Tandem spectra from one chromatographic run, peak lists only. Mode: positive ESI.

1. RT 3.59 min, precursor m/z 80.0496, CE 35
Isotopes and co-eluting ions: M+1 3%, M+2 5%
```
(53.0389, 86)
(80.0499, 999)
```

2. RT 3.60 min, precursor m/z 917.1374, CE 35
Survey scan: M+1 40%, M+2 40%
```
(112.8962, 999)
(153.0179, 20)
(212.9576, 26)
(307.0450, 169)
(345.0010, 778)
(380.9773, 228)
```

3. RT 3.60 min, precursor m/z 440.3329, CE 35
```
(102.0916, 272)
(156.0598, 107)
(202.1808, 999)
(203.1843, 488)
(212.2453, 92)
(248.2223, 128)
(307.0437, 135)
(308.6947, 99)
(348.7383, 97)
(387.9910, 96)
(426.0631, 105)
```

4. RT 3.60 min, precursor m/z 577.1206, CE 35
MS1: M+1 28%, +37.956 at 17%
```
(79.0300, 27)
(85.9106, 30)
(103.1232, 28)
(108.0503, 32)
(149.9953, 33)
(150.0058, 34)
(175.0022, 47)
(176.9998, 80)
(179.9067, 31)
(252.0127, 30)
(302.1796, 26)
(307.0447, 369)
(308.0482, 338)
(309.0428, 999)
```

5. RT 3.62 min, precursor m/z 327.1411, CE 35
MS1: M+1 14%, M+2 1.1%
```
(59.0607, 999)
(137.0461, 38)
```

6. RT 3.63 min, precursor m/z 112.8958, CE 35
```
(50.8285, 639)
(53.1493, 743)
(54.3765, 751)
(57.6506, 999)
(68.0501, 701)
(72.5323, 878)
(78.5420, 686)
```

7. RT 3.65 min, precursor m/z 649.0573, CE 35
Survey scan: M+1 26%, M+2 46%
```
(112.8962, 999)
(307.0449, 100)
(345.0010, 383)
```

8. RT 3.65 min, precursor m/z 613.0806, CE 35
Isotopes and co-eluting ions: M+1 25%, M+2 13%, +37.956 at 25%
```
(212.9584, 62)
(345.0010, 999)
```

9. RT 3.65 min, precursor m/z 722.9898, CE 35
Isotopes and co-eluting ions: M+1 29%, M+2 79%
```
(112.8962, 39)
(114.0366, 27)
(147.0844, 27)
(161.8577, 31)
(175.0023, 46)
(296.9022, 28)
(299.1960, 30)
(307.0451, 999)
(345.0011, 334)
(418.9346, 198)
(486.9994, 29)
(526.3804, 31)
(651.0389, 46)
(689.0073, 27)
```

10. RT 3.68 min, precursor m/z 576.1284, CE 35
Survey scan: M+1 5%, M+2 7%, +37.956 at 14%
```
(175.0023, 129)
(176.0057, 33)
(307.0450, 999)
(308.0483, 555)
```

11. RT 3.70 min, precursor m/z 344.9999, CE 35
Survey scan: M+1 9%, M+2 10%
```
(52.9094, 154)
(77.0807, 144)
(87.0521, 178)
(212.9579, 247)
(345.0013, 999)
```

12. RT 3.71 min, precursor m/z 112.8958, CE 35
```
(59.9271, 292)
(90.0356, 284)
(112.8959, 999)
```

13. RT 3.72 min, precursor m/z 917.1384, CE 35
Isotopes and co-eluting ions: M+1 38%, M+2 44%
```
(112.8962, 999)
(235.9971, 48)
(295.0566, 48)
(307.0450, 76)
(345.0011, 845)
(380.9784, 199)
```

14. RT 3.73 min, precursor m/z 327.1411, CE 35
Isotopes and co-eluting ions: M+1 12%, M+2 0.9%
```
(59.0607, 999)
(137.0462, 41)
```

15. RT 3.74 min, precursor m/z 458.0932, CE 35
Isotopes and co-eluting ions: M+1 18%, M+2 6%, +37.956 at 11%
```
(97.1001, 58)
(175.0019, 72)
(190.0132, 999)
(237.1209, 54)
(254.1037, 46)
(307.0451, 461)
```

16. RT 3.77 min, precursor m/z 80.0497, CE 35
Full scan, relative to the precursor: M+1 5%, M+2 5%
```
(53.0389, 76)
(80.0499, 999)
```

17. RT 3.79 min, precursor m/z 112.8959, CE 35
```
(50.5098, 270)
(59.9918, 330)
(61.3083, 321)
(65.4055, 293)
(67.3185, 340)
(71.6554, 257)
(86.5042, 294)
(87.6770, 246)
(112.8961, 999)
```

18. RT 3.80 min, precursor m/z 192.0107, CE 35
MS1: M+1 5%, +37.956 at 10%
```
(57.0263, 454)
(80.0781, 474)
(83.8878, 446)
(91.0544, 999)
```

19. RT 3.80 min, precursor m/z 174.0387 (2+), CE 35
```
(50.4405, 196)
(54.8615, 168)
(62.8343, 201)
(67.4718, 193)
(70.0631, 175)
(81.2361, 153)
(100.0759, 538)
(108.1727, 172)
(113.6529, 177)
(128.8840, 205)
(167.5135, 175)
(174.0392, 999)
(180.3000, 178)
(220.0304, 207)
(325.6610, 179)
```

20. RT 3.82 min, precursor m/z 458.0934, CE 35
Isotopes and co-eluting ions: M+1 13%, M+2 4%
```
(61.9110, 78)
(100.9739, 81)
(112.8958, 110)
(182.7986, 77)
(186.1225, 85)
(190.0131, 999)
(307.0447, 420)
```

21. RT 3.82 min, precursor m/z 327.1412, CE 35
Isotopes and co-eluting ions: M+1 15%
```
(51.0086, 72)
(59.0607, 999)
(95.8821, 84)
(298.2876, 74)
```

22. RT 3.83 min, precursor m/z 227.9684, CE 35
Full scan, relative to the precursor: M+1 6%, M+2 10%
```
(52.1059, 986)
(53.1417, 840)
(58.4747, 738)
(60.1047, 999)
(63.0635, 878)
(69.3180, 887)
(81.2383, 980)
(83.7794, 912)
(90.7519, 813)
(130.5144, 902)
(163.9657, 953)
(218.7027, 882)
```

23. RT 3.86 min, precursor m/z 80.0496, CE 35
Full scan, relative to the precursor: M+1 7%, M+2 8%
```
(53.0389, 85)
(80.0499, 999)
```

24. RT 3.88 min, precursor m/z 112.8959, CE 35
```
(50.9304, 231)
(82.1083, 242)
(91.8909, 232)
(91.9950, 226)
(112.8960, 999)
```

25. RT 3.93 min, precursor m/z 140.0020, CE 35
```
(52.8307, 999)
(58.5858, 909)
(86.3135, 996)
(112.0986, 954)
(124.4008, 975)
```

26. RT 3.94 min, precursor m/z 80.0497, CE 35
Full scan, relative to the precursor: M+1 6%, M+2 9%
```
(53.0389, 78)
(80.0499, 999)
```

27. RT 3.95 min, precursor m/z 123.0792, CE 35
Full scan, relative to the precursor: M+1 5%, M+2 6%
```
(67.0897, 396)
(80.0498, 922)
(82.0529, 999)
(95.0603, 382)
```

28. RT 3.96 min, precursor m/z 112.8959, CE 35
```
(52.1806, 209)
(60.1819, 203)
(68.2742, 196)
(112.8962, 999)
```

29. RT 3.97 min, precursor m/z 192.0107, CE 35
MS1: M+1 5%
```
(66.0271, 715)
(69.9233, 625)
(73.0078, 701)
(91.0545, 999)
(178.0780, 794)
```

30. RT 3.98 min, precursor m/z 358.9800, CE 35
```
(56.0769, 84)
(59.9904, 118)
(87.8786, 86)
(88.0219, 573)
(102.8943, 75)
(112.8963, 109)
(116.0533, 999)
(118.9016, 82)
(148.9901, 90)
(193.9480, 88)
(200.1946, 75)
(229.9737, 260)
(358.9809, 596)
```

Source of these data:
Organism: Vibrio cholerae
Mass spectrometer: Thermo Fusion Orbitrap
Study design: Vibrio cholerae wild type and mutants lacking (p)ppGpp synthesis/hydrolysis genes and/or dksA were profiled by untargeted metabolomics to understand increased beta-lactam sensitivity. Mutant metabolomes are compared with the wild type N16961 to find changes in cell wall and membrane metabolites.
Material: bacterial cells
Strain: N16961 background
Method: hilic pos
Title: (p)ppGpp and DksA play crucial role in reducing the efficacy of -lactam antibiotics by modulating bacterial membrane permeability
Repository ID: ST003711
